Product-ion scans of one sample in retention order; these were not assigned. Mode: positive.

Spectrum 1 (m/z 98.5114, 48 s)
79.017	838
86.005	588
87.002	602
88.021	999
95.043	73

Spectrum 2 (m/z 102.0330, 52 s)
79.019	434
88.021	999
88.116	188
97.026	360

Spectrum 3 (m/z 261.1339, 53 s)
143.991	340
156.043	340
159.072	439
168.143	424
172.095	431
184.988	197
186.003	38
191.133	363
200.939	53
204.020	166
214.992	401
221.051	379
232.899	38
237.078	129
237.136	416
240.010	212
242.001	333
242.871	182
243.230	409
250.968	379
257.180	38
261.134	999

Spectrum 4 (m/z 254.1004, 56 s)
89.058	142
93.068	291
131.041	157
133.964	496
139.055	425
172.095	841
186.115	409
188.037	150
195.137	480
195.949	291
201.769	448
205.246	39
207.125	409
208.974	464
214.949	283
215.036	417
219.127	464
226.895	173
230.905	87
230.959	527
236.922	378
239.161	283
254.101	999

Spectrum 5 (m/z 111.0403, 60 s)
79.014	335
87.008	295
88.010	187
88.024	454
96.009	721
97.027	624
99.015	556
111.043	999

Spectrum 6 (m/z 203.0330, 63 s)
89.091	477
97.992	455
98.986	644
101.950	644
102.968	511
118.062	511
128.962	666
130.988	500
134.009	633
143.993	999
144.050	411
149.095	788
158.969	344
160.983	511
162.001	377
167.066	477
168.217	189
172.049	500
172.088	755
175.080	755
177.011	366
177.978	621
178.979	500
179.978	533
180.019	500
180.974	766
181.882	244
181.997	833
182.048	511
186.010	333
188.073	655
196.976	588

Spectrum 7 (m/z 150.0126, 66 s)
98.055	305
112.085	305
113.057	317
120.870	347
122.014	219
131.930	207
132.002	286
132.101	457
137.020	128
142.845	30
142.898	134
148.053	402
150.013	999

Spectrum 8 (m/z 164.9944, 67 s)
96.959	867
123.974	490
124.954	622
127.041	961
131.070	792
135.054	565
137.988	999
141.979	811
147.974	923
152.973	886
153.022	980

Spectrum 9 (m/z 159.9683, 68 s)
80.948	265
97.968	999
97.992	260
99.044	189
101.058	241
113.097	208
113.961	497
114.966	166
115.961	232
116.038	346
124.981	232
132.042	303
133.991	189
137.057	298
137.987	260
138.039	289
138.984	223
141.090	445
141.957	525
143.995	303
155.901	24
159.968	383

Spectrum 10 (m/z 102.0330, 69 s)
79.016	494
84.955	109
88.022	999
91.024	177
92.980	90
97.027	401
97.096	29
99.022	100
100.031	122

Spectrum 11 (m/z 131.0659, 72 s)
88.992	320
97.018	464
100.008	208
113.963	408
118.044	527
119.013	496
120.039	999
128.031	496

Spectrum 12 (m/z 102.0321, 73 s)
79.017	793
84.958	166
88.022	999
90.017	279
91.024	239
91.054	83
97.028	657
100.034	156

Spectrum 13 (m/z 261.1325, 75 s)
95.087	197
97.990	147
107.080	115
132.099	35
141.050	167
143.996	94
144.990	135
162.003	150
163.148	138
176.116	150
180.905	85
184.923	103
187.002	68
201.040	147
203.030	147
204.024	135
207.141	153
215.972	132
216.040	15
217.066	91
217.943	132
221.030	109
221.962	182
221.998	144
227.917	165
230.008	44
237.945	115
238.031	138
239.238	188
243.227	129
245.066	123
248.975	118
255.992	173
258.751	35
261.131	999

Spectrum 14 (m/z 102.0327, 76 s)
79.017	590
79.069	40
83.084	80
84.080	63
84.960	116
87.928	60
88.023	999
89.020	66
90.092	26
92.924	26
97.025	261
100.031	63

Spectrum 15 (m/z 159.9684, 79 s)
97.966	370
98.965	315
113.962	349
115.976	370
118.941	383
131.969	322
135.945	404
137.995	417
141.093	301
141.961	855
143.996	356
148.984	356
159.969	999

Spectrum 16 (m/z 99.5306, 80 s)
79.017	509
87.002	483
88.025	593
97.027	999
97.053	174

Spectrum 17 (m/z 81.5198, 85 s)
76.658	166
79.230	999
79.920	333

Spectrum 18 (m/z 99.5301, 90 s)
87.117	270
88.022	999
97.022	458
97.986	233

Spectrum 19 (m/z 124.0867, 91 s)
82.020	615
82.088	230
90.966	586
91.026	932
97.022	567
97.063	547
100.026	672
102.028	643
106.002	577
106.991	567
107.069	442
109.035	211
124.084	999

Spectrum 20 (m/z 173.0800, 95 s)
88.047	567
114.089	932
126.952	615
128.018	471
132.005	365
140.007	442
143.965	490
144.995	115
146.031	192
147.030	106
150.015	509
153.954	375
155.993	490
167.976	173
173.078	999

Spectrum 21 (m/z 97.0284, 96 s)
79.002	542
88.021	999
97.029	559

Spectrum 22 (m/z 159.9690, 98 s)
91.050	598
97.063	264
97.967	617
100.074	519
113.962	382
115.998	274
119.078	548
131.971	450
139.051	598
141.091	999
141.956	901
141.983	411
143.996	343
159.966	685

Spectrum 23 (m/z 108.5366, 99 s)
89.940	886
97.028	999
99.982	434
101.083	452

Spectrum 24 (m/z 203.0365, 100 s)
82.063	253
85.066	358
87.048	401
95.084	321
100.014	31
114.968	278
132.967	191
137.067	259
143.108	278
143.998	999
144.998	130
159.083	290
162.004	308
162.999	173
168.019	31
177.004	413
177.155	339
178.983	407
179.010	271
180.022	845
180.975	191
181.972	296
182.068	55
184.977	228
185.029	259
188.078	278
188.995	271

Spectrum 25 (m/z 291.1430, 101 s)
126.097	233
160.901	25
162.066	112
168.966	218
182.909	198
204.976	218
215.013	35
216.964	142
227.167	208
233.024	304
235.062	233
248.919	101
263.087	264
267.052	188
286.918	203
291.142	999

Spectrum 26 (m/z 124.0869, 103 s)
82.016	253
88.023	711
91.027	278
100.032	288
102.014	273
106.025	209
107.084	164
109.039	368
124.088	999

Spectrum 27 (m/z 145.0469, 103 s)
80.945	542
84.959	999
85.075	191
86.064	776
98.100	670
99.046	627
104.008	414
115.068	478
122.032	563
125.984	531
126.135	159
126.947	457
127.041	393
132.022	542
139.980	276

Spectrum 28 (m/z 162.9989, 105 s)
84.956	371
102.968	205
103.053	297
110.067	108
121.967	245
125.990	211
139.981	999
140.067	183
140.982	285
142.051	257
143.994	537
144.990	211
149.978	308
153.035	285
156.068	303
161.181	103
163.002	320

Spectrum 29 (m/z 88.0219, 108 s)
76.939	104
79.016	999

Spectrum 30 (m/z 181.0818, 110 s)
94.961	450
95.973	539
97.968	333
97.996	548
113.964	627
117.047	588
123.077	509
124.049	353
125.966	617
130.039	500
131.050	607
139.128	49
139.965	421
140.963	421
140.983	607
141.959	999
143.982	294
144.827	49
145.084	509
152.065	186
157.951	313
157.981	441
158.972	392
159.971	891
162.126	313
166.810	49
177.979	401

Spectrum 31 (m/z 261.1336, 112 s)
82.928	24
143.994	246
144.103	227
144.988	189
155.039	218
162.002	256
186.989	241
198.111	156
199.053	161
203.032	213
203.989	133
215.056	194
216.122	199
218.158	118
219.010	180
219.057	294
221.045	241
226.021	218
227.122	175
227.155	218
233.000	151
237.029	175
238.086	275
242.035	133
243.045	237
245.085	62
248.963	298
261.130	999

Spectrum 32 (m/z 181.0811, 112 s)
97.969	333
97.988	250
100.931	160
117.933	237
129.983	256
130.991	365
131.980	269
132.051	378
136.953	295
138.091	320
139.981	384
140.977	275
141.022	186
141.091	371
141.960	807
143.958	352
143.998	346
147.991	391
157.951	371
157.974	506
157.993	333
159.968	659
164.036	365
165.097	333
179.108	359
181.084	999

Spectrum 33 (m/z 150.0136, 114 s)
97.990	402
107.049	195
110.063	170
112.956	94
118.007	283
132.003	270
133.100	421
137.042	270
138.007	496
140.025	320
141.970	396
146.979	346
150.015	999

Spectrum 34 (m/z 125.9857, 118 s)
80.048	556
84.959	999
91.006	443
102.968	350

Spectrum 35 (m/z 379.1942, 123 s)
89.059	122
121.972	13
164.007	144
187.021	82
189.942	80
191.012	125
193.037	114
198.027	157
223.095	82
227.206	85
233.075	82
249.757	122
250.886	106
261.000	85
274.919	114
293.172	48
304.069	96
313.013	101
324.305	58
332.991	120
334.128	88
339.971	130
348.043	29
352.938	35
355.192	101
355.216	85
356.807	120
357.002	96
363.110	96
363.136	29
363.167	27
365.770	85
367.438	96
373.177	114
379.195	999

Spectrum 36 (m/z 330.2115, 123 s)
87.043	286
125.097	297
137.023	297
146.086	205
149.067	173
152.971	356
158.977	97
167.993	313
199.993	178
212.779	259
219.019	221
222.122	211
246.918	270
272.088	319
278.952	254
286.140	297
297.230	173
297.936	319
300.081	254
311.148	238
313.183	999
313.903	70
314.040	86
314.197	286
314.241	108

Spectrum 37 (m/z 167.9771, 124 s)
82.942	139
84.958	237
85.001	33
88.014	23
93.037	242
93.074	302
105.959	228
109.064	265
111.039	228
116.968	153
116.991	65
121.968	260
126.947	302
126.985	260
127.041	237
127.081	274
129.889	23
139.980	367
140.987	274
141.055	218
143.996	339
147.059	283
148.969	153
149.062	232
149.965	506
153.988	190
155.995	186
163.004	209
166.025	107
167.977	999

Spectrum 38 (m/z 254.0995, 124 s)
133.081	380
136.073	291
143.000	291
145.047	268
165.048	345
166.035	309
167.972	327
169.028	339
172.096	297
172.990	220
173.095	280
181.974	297
188.880	143
192.121	30
193.081	375
194.085	226
195.095	256
208.061	196
209.958	172
213.005	238
213.026	83
214.963	315
219.023	351
221.036	321
230.050	208
230.992	285
231.082	428
234.879	30
237.991	83
239.150	452
254.097	999

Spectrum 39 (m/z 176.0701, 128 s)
87.045	204
97.005	100
102.954	90
103.053	74
103.118	11
106.988	84
134.021	108
136.068	29
153.060	13
154.057	104
154.087	85
157.088	43
157.974	87
158.007	66
158.995	58
163.006	51
173.991	55
176.070	999

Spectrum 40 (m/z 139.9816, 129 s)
82.022	282
94.076	214
96.962	282
97.030	439
97.995	335
98.955	188
98.981	303
99.012	382
111.083	230
116.002	63
116.877	282
116.966	617
121.969	225
123.088	272
125.912	94
127.964	366
139.981	999

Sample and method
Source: Homo sapiens
MS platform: maXis
Study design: Skin swabs from Hadza people and from chimpanzees, plus environmental items such as repellents, were profiled by untargeted LC-MS/MS. The design compares skin of different body sites and species against control blanks.
Preparation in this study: Skin swabs extracted; C18 reversed-phase LC-MS/MS, positive mode, maXis qTOF.
Run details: material: skin swab; method: C18 reversed-phase, positive mode, maXis
Title: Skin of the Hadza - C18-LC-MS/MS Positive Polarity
